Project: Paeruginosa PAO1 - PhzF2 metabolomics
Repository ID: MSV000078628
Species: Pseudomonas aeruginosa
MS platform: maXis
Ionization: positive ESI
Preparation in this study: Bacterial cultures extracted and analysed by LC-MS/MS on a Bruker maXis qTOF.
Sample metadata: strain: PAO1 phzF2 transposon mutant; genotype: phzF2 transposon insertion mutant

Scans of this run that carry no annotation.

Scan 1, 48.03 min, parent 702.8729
mz,intensity
90.9742,2
158.9650,15
159.9723,2
226.2262,2
226.9534,100
227.9589,5
228.9543,6
252.1366,2
294.9428,20
295.9476,5
297.0016,2
362.9285,17
363.9369,4
430.9152,8
435.9092,2
498.9192,3
570.4521,2
636.4005,2
664.5643,3
683.5197,2
700.6484,1

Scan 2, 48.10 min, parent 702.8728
mz,intensity
139.1227,2
151.9823,1
158.9667,12
225.8438,1
226.9534,100
226.9987,2
227.9558,4
228.9574,4
293.9511,2
294.9407,21
295.9448,2
296.9459,2
296.9934,2
352.2231,1
362.9303,11
363.9311,4
378.8988,1
430.9160,5
496.8391,1
498.9107,1
634.8822,2
667.4387,2

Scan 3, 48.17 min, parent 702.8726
mz,intensity
90.9771,4
158.9653,26
159.0037,2
159.9730,2
226.9536,100
227.9591,5
228.9594,2
229.0070,2
270.9834,2
294.9422,18
295.9452,2
297.0013,2
315.1852,2
362.9309,24
363.9265,4
430.9226,13
566.8984,2
638.4852,2
654.6080,2
699.5524,2
700.6940,2

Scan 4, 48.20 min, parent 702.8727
mz,intensity
90.9806,2
127.1566,2
158.9638,19
176.9754,2
226.7714,2
226.9539,100
228.9595,3
255.0535,2
294.9423,24
295.9435,3
362.9328,15
363.9319,2
366.9008,2
399.0901,2
420.8853,2
430.9156,8
431.9385,1
434.8938,2
445.2884,2
498.9070,2
669.3931,2
699.6683,2

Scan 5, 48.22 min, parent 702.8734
mz,intensity
90.9759,2
135.0028,2
158.9655,24
159.9675,1
168.9893,2
186.1307,2
226.9539,100
227.9599,6
228.9579,3
232.1144,2
294.9434,20
295.9489,1
297.9883,2
302.2216,2
362.9318,22
430.9217,9
431.9158,2
498.9106,2
500.3044,2
566.9050,2
567.8922,2
632.3358,2

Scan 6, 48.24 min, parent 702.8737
mz,intensity
158.1150,2
158.9654,16
159.9696,2
225.9907,2
226.9545,100
227.1708,2
227.9593,2
228.9565,4
230.0682,2
294.9429,18
295.2795,2
295.9452,4
296.9869,2
297.0189,2
299.0602,2
335.2054,2
362.9286,16
363.9408,1
430.9214,3
432.9174,1
567.3050,2
659.2894,1

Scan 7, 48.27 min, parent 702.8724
mz,intensity
72.0934,3
158.9644,18
226.9543,100
227.9563,5
228.9593,5
229.0801,2
294.9425,13
295.9459,2
296.9538,2
362.9302,15
363.9342,2
375.1894,2
378.6792,2
430.9171,8
498.8978,2
512.9283,2

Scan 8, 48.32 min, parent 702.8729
mz,intensity
158.9654,24
201.0912,2
226.9537,100
227.9523,5
277.2293,3
281.2630,2
294.9404,25
295.9450,3
362.0301,2
362.9275,17
363.9347,2
365.7091,2
430.9206,6
431.9188,1
496.9498,2
498.9075,1
566.8830,2

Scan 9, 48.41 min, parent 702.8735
mz,intensity
90.9794,2
153.0495,2
158.9641,22
159.9691,3
195.0069,3
226.9527,100
227.9555,9
228.9556,5
294.9395,25
295.9384,2
309.0043,2
355.2502,2
361.2226,2
362.9270,25
363.9291,2
363.9600,2
364.9280,1
430.9136,5
431.9247,3
432.9067,2
634.8856,2
659.2740,2

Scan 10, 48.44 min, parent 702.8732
mz,intensity
90.9776,2
158.9652,13
159.9654,2
163.1462,2
175.1327,2
186.1253,2
226.9523,100
227.9551,6
228.9565,1
239.0925,2
294.9386,19
295.9448,4
298.9308,2
355.0818,2
362.9282,17
430.9129,9
498.9069,3
517.3017,2
566.8889,3

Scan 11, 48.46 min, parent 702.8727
mz,intensity
101.0569,2
158.9638,16
161.0200,2
180.1067,2
215.1437,2
221.0339,3
224.8250,2
226.9520,100
227.9549,3
228.0043,2
244.9668,2
267.0016,2
294.9395,15
295.9510,2
296.9438,2
298.9241,2
362.9272,13
363.9350,5
390.2515,2
430.9189,6
473.3090,2
498.8991,4

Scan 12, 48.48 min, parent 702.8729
mz,intensity
90.9777,2
158.9650,13
159.9725,2
210.9906,2
226.9522,100
227.9526,10
228.9578,3
242.9275,2
255.0903,2
273.1875,2
294.9394,19
295.1001,2
296.9402,4
297.9865,2
331.2326,2
356.0758,2
362.9279,14
363.9342,3
369.0959,2
430.9156,11
566.8843,1
700.6468,2

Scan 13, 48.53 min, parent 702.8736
mz,intensity
90.9783,4
156.9912,2
158.9650,20
159.9657,2
226.9531,100
226.9951,2
227.9538,3
228.9525,3
242.9300,2
294.9398,16
295.9482,2
362.9265,15
363.9305,2
430.9157,8
488.8614,2
498.9101,3
567.9086,2
659.3019,3

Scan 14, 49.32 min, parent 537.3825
mz,intensity
129.9884,7
132.9871,5
158.9659,16
165.0891,4
183.0962,4
193.1232,4
200.9599,5
211.1357,11
226.9524,8
242.9259,4
349.2386,63
350.2442,18
352.2662,5
353.2352,23
354.2414,9
377.2713,43
378.2720,8
381.2643,30
382.2701,16
383.2872,4
468.2175,4
537.3835,100

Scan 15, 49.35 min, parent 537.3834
mz,intensity
129.9870,4
158.9680,4
183.1027,7
197.9790,4
211.1342,12
212.1321,10
226.9599,4
243.9497,4
265.9655,4
321.2163,4
349.2393,76
350.2402,14
350.3804,5
353.2347,40
354.2433,10
377.2732,23
378.2762,7
381.2658,30
382.2771,18
535.3256,5
535.4806,3
537.3821,100

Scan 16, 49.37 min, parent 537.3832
mz,intensity
129.9858,10
134.9996,4
158.9665,13
183.0996,4
197.9744,8
199.9864,4
211.1300,12
321.2271,5
325.2129,4
349.2370,65
350.2388,23
351.2476,10
353.2297,28
354.2365,7
362.9141,4
377.2655,22
378.2718,5
381.2610,36
382.2596,10
399.1750,4
400.1806,5
537.3768,100

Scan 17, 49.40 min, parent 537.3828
mz,intensity
108.0798,12
129.9855,26
158.9615,10
159.9630,9
183.0933,16
193.1134,10
200.9530,11
211.1371,18
226.9518,13
265.9570,20
349.2325,100
350.2414,25
352.2031,9
353.2276,48
354.2308,14
369.1837,9
377.2658,59
378.2697,17
381.2573,95
382.2588,22
395.2585,9
467.7835,9

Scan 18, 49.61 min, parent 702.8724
mz,intensity
90.9765,1
158.9642,19
159.9693,1
212.1585,3
226.9523,100
227.9573,6
228.9534,4
244.9668,2
294.9400,19
296.9556,1
362.9271,21
363.9265,2
364.9292,2
367.3628,2
380.2484,2
405.2837,2
430.9175,9
445.2808,2
471.4153,2
473.3341,2
498.9034,2
508.6591,2

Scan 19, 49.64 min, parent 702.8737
mz,intensity
90.9804,2
98.8680,2
158.9647,24
159.9668,2
201.7983,2
226.9520,100
227.9572,9
228.9594,2
253.1499,2
285.1740,2
294.9400,35
295.9418,2
362.9261,18
363.9340,2
430.9128,6
498.9013,2
499.8975,2
660.4462,2

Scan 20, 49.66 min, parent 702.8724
mz,intensity
90.9775,3
158.9649,16
177.9779,2
226.9527,100
227.9545,3
228.9580,3
241.1906,2
294.1438,2
294.9390,20
295.9373,2
312.1825,3
362.9277,24
363.9286,6
364.8784,2
364.9430,3
423.1736,2
430.9173,7
431.1790,2
432.9603,2
498.8987,3
566.8866,3
632.5507,2

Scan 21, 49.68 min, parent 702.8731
mz,intensity
158.9641,21
160.9642,2
226.9525,100
227.9549,3
228.9506,1
233.1710,2
294.9382,23
295.9397,2
301.0485,2
322.7752,2
362.9265,18
363.9303,3
364.9330,1
430.9172,9
498.9026,3
502.8862,2
566.8684,2
700.5280,1

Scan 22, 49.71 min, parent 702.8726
mz,intensity
158.9654,16
160.9692,2
163.0013,2
216.1448,2
226.9522,100
227.9524,5
228.9535,3
294.9406,15
295.9437,3
319.3691,1
362.9283,16
363.9276,1
364.9316,1
369.1944,1
430.9161,8
434.8988,1
498.8976,2
503.4304,2
566.8986,1

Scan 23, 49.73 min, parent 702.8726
mz,intensity
90.9765,1
135.0017,2
141.1130,2
158.9643,15
159.9683,2
171.9918,2
226.8805,2
226.9525,100
227.9547,6
228.9549,5
229.9607,2
292.9753,2
294.9388,20
295.9394,3
296.9296,2
362.9259,14
363.9275,2
364.9202,2
430.9155,8
431.9308,3
498.8997,3
569.3338,2

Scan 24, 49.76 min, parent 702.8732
mz,intensity
90.9740,2
158.9652,31
159.9706,1
223.0983,1
224.1811,1
226.9523,100
227.9569,5
228.9566,2
263.2359,1
294.9395,22
295.9479,2
296.9521,3
355.0711,1
362.9274,8
363.9261,2
430.9148,6
431.9133,1
437.1948,1
498.9026,2
566.8903,2

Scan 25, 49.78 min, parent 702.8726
mz,intensity
135.0109,1
141.1107,1
158.9649,16
186.1279,1
195.0068,1
226.8685,2
226.9524,100
227.9561,5
229.9607,2
245.1625,1
279.1677,2
294.9412,24
295.9347,1
311.0207,2
362.9275,19
363.9312,3
364.9395,2
430.9142,4
498.8978,2
641.9016,2
699.6367,1
700.6650,1

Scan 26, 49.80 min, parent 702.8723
mz,intensity
90.9762,3
158.9642,21
159.9651,3
200.9544,2
226.9518,100
227.9540,2
228.9514,2
294.9392,28
295.9448,1
296.9447,1
296.9944,2
310.9117,2
362.9250,18
363.9331,4
430.9154,9
498.9058,1
566.9057,1

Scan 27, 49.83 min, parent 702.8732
mz,intensity
90.9791,2
150.9531,1
158.9644,25
226.9517,100
227.0266,2
227.9560,5
228.9535,4
263.2415,1
278.1943,2
294.9395,17
295.9356,2
313.2047,2
362.9250,19
363.9307,4
430.9114,6
498.9014,2

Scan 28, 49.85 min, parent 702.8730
mz,intensity
90.9753,1
158.8916,1
158.9631,18
200.2385,1
226.9514,100
227.9556,6
228.9517,2
229.9598,1
239.1006,1
255.1395,1
294.9384,21
295.9439,1
296.9422,1
298.9637,1
362.9254,16
363.8940,1
363.9294,1
410.3092,1
430.9151,9
498.9042,2
633.5188,1
659.2740,1

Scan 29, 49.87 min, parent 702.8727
mz,intensity
90.9772,1
158.9639,21
159.9612,1
176.9707,1
200.9537,1
226.9006,2
226.9512,100
227.9537,7
228.9579,2
294.9396,18
296.9428,2
322.2134,2
358.0236,1
362.9245,28
363.9307,4
363.9851,2
364.9298,1
430.9144,9
430.9792,1
437.1794,1
566.8806,1
663.5747,1

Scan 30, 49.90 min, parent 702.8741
mz,intensity
141.1196,2
158.9634,20
159.9649,2
160.9687,1
200.9511,2
226.9515,100
227.2512,1
227.9540,7
228.9572,3
264.1994,1
265.9842,1
294.9386,17
295.9463,2
362.9281,18
363.9333,2
364.9335,1
430.9142,8
432.9166,1
498.9015,2
566.8953,1

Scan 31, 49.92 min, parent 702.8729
mz,intensity
90.9761,1
144.1210,1
158.9640,21
176.9771,1
226.8198,1
226.9518,100
227.9538,3
228.9524,1
294.9383,16
295.9438,2
296.9735,1
313.2116,1
362.9271,23
363.9290,1
430.9108,10
431.9045,1
465.2176,1
498.8909,2
500.9023,1
633.4691,1
664.7433,1

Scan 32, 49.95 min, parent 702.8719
mz,intensity
90.9756,1
128.8514,1
158.9633,21
159.9637,1
161.0267,1
174.0181,1
226.9515,100
227.9538,5
228.9540,4
294.9391,18
362.9256,17
363.9301,2
430.9114,9
438.1751,1
465.2263,1
498.8990,3
547.2473,1
700.6376,1

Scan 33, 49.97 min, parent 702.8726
mz,intensity
90.9772,1
158.9634,27
159.9687,2
226.9516,100
227.9535,5
228.9630,2
276.1617,1
294.9384,19
295.9424,3
361.0211,1
362.9259,26
364.9170,1
430.9115,4
432.9221,1
498.9030,3
500.9069,1
565.2781,1
566.8885,2
634.8802,1
665.5845,1
700.6617,1

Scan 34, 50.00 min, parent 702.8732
mz,intensity
158.9640,29
159.9679,1
226.9098,1
226.9514,100
227.9538,6
228.9595,2
294.8322,2
294.9382,33
294.9825,1
295.9390,2
329.2484,1
362.9251,15
363.9275,2
364.9283,1
425.8845,1
430.9178,8
437.1895,1
461.3362,1
498.3825,2
498.8997,3
549.3799,1
565.2877,1

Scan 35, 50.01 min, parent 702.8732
mz,intensity
62.9042,1
90.9773,1
158.9651,20
162.0503,1
226.9515,100
227.9536,6
227.9834,1
228.9566,2
229.9619,1
294.9382,18
296.9435,2
296.9956,1
362.9264,13
363.9307,2
430.9142,7
431.9109,2
432.9302,2
502.0960,1
566.8994,1
634.8604,1
700.2556,1

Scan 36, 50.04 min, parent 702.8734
mz,intensity
90.9763,2
155.0629,1
158.9643,19
215.1457,1
226.9519,100
227.1885,1
227.9546,9
228.9535,4
294.9388,23
295.9395,2
296.9411,2
321.1475,1
359.0255,1
362.9274,14
363.9297,2
364.9191,1
430.9119,6
433.0213,1
498.9192,1
503.1659,1
634.1003,1
634.8698,1

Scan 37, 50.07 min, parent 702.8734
mz,intensity
139.0465,1
158.9649,12
181.1348,1
208.9440,1
226.9516,100
227.9558,2
228.9523,2
294.9385,20
295.9385,2
362.9277,17
363.9225,2
364.9253,1
430.9121,5
431.9181,2
432.9180,1
498.8944,1

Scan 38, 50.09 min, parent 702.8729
mz,intensity
90.9763,1
91.9776,1
158.9653,14
159.9644,1
226.9518,100
227.7627,1
227.9546,8
244.9659,2
294.9394,19
294.9916,1
295.9352,2
296.9484,2
362.9258,19
363.9278,1
364.9351,1
430.9121,9
465.2225,1
699.6299,1

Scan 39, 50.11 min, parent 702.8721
mz,intensity
156.9206,1
158.9640,27
159.9690,1
197.9720,1
226.9517,100
227.2306,1
227.9539,5
228.9528,1
229.9663,1
240.0982,1
240.9802,1
294.9384,20
295.9419,1
362.9274,16
363.9251,2
430.9105,12
498.9034,1

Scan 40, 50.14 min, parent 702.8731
mz,intensity
90.9792,1
158.9636,18
159.9657,1
226.1110,1
226.9524,100
227.9572,3
228.9544,2
294.9388,23
295.9372,2
329.2431,1
329.7203,1
362.9276,16
430.9146,6
431.9185,1
465.2202,2
498.8993,2
505.2290,1

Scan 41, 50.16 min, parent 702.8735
mz,intensity
90.9737,1
158.9647,20
159.9715,1
176.9718,2
226.9084,1
226.9524,100
227.9552,3
229.9603,1
294.9398,30
295.9377,2
296.9908,1
305.0007,1
330.2549,1
362.9290,17
363.9278,3
364.9265,2
430.9176,6
498.8968,3
637.4299,1

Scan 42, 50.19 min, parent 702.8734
mz,intensity
90.9771,1
158.9642,18
159.9654,1
176.9738,1
193.0816,1
226.2875,1
226.9524,100
227.0209,1
227.9569,3
228.9576,2
294.9392,21
295.9422,1
362.9259,26
363.9357,2
364.9349,2
427.2855,1
430.9129,9
498.8914,2
499.9055,1
504.1660,1
566.8783,1
660.3022,1

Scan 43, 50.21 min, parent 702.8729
mz,intensity
90.9774,1
158.9637,18
161.0195,1
226.9527,100
227.9573,6
228.9582,1
294.9399,17
329.2369,1
336.9299,1
362.9274,19
363.9294,2
430.9152,7
431.9131,1
466.2168,1
498.8940,1
504.2420,1
566.9062,1

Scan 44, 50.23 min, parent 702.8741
mz,intensity
90.9774,2
158.9646,16
226.9523,100
227.9545,5
228.9566,3
294.9409,17
295.9448,3
362.9260,17
430.9163,6
432.9144,1
490.8791,1
498.8978,1
532.8919,1
566.8836,1

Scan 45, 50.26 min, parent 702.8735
mz,intensity
106.9528,1
158.9641,13
160.9716,1
200.9544,1
226.9520,100
227.9548,5
294.9386,17
295.9444,2
362.9256,11
430.9132,5
431.9121,2
498.9007,1

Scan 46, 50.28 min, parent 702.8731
mz,intensity
90.9769,2
158.9640,18
159.9692,1
226.9520,100
227.9565,4
228.9585,1
294.9403,21
295.9423,4
359.9083,1
362.9268,13
363.9358,1
430.9140,4
498.9037,2
660.3027,1

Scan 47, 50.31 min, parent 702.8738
mz,intensity
90.9765,1
101.0547,1
158.9635,15
160.9670,1
176.9831,1
226.9520,100
227.9547,6
228.9574,3
239.0983,1
294.9407,21
295.9412,2
358.8492,1
362.9276,14
363.9353,3
367.1988,1
430.9148,6
431.9255,1
465.2089,2
495.7992,1
498.3881,1
498.8915,2
500.8993,1

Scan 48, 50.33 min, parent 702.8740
mz,intensity
158.9645,23
176.9819,1
226.9526,100
227.9564,6
228.9562,2
294.9399,15
296.9912,1
362.9274,14
362.9779,1
363.9281,3
430.9139,6
431.9250,1

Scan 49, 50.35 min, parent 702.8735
mz,intensity
90.9803,2
98.0729,1
112.0313,1
145.9582,1
158.9639,23
217.9258,1
225.9589,1
226.9525,100
227.9554,5
228.9571,3
294.9411,20
295.9424,1
337.9384,1
362.9259,15
363.9260,1
364.9294,2
378.8848,1
430.9136,7
431.9215,2
499.9120,1
539.4347,1
567.2907,1

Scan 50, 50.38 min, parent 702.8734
mz,intensity
90.9780,4
141.1118,1
158.9644,17
159.9693,3
174.9326,1
226.7906,2
226.9522,100
227.9541,4
228.9601,1
242.9229,2
256.9668,2
258.9020,1
294.9385,23
297.0941,1
362.9285,16
363.9353,2
364.9332,2
430.9118,7
433.1590,1
448.9091,2
498.8968,3
498.9311,3

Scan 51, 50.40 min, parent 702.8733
mz,intensity
124.9167,1
135.0017,1
158.9644,21
159.9640,1
226.8236,1
226.9520,100
227.0632,1
227.9529,5
228.9583,3
294.9392,15
295.9401,1
296.9468,1
312.9559,2
362.9270,14
364.9303,2
430.7085,1
430.9125,9
431.9190,2
498.9051,2
502.8864,2
570.8626,1

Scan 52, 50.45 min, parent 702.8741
mz,intensity
90.9776,2
112.8389,2
122.9203,2
154.0598,2
158.9653,23
226.9526,100
227.9556,9
228.9553,3
294.9386,28
295.9459,2
362.9285,17
363.9361,2
364.9318,3
430.9147,12
431.9210,3
432.9382,2
434.8658,2
498.9010,3
534.2982,2
634.8786,2
658.6951,2
700.6315,2

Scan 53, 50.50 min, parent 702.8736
mz,intensity
107.8884,2
134.9992,1
157.1100,2
158.9647,20
198.9749,1
221.1012,1
226.9518,100
227.9530,7
228.9514,1
242.9238,2
267.0690,2
277.1709,2
294.9391,18
295.9411,2
297.0732,1
356.0895,2
362.9282,19
430.9171,7
431.0464,1
446.8802,2
498.9028,2
566.8911,2

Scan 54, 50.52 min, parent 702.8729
mz,intensity
158.9648,28
159.9714,2
177.0159,2
218.9303,2
226.0152,2
226.9520,100
227.9577,4
228.9596,3
294.9393,23
295.9459,3
299.0604,2
337.1010,3
342.0180,2
356.2655,2
362.9256,26
363.9301,2
364.9339,2
369.1170,3
370.1301,2
371.1122,2
430.9138,6
498.8986,3

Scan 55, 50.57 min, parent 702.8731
mz,intensity
133.0906,2
158.9638,23
159.9663,2
175.1373,2
186.1327,2
195.1479,2
221.0849,2
226.9512,100
227.9573,5
228.9545,3
265.1678,2
294.8595,2
294.9388,18
297.1069,2
300.0734,3
355.0743,4
362.9262,15
363.9326,2
430.0821,2
430.9159,10
438.2876,2
447.3041,2

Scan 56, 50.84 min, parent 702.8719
mz,intensity
128.9553,4
141.1150,4
158.8116,4
158.9652,16
177.1084,5
223.0671,3
226.9511,100
228.9636,4
239.0937,6
294.9399,11
299.0602,4
314.1203,5
319.2793,5
343.3319,4
349.2520,4
362.9225,27
363.9288,4
364.9343,4
409.7701,4
430.9159,11
545.3930,4
567.9097,5
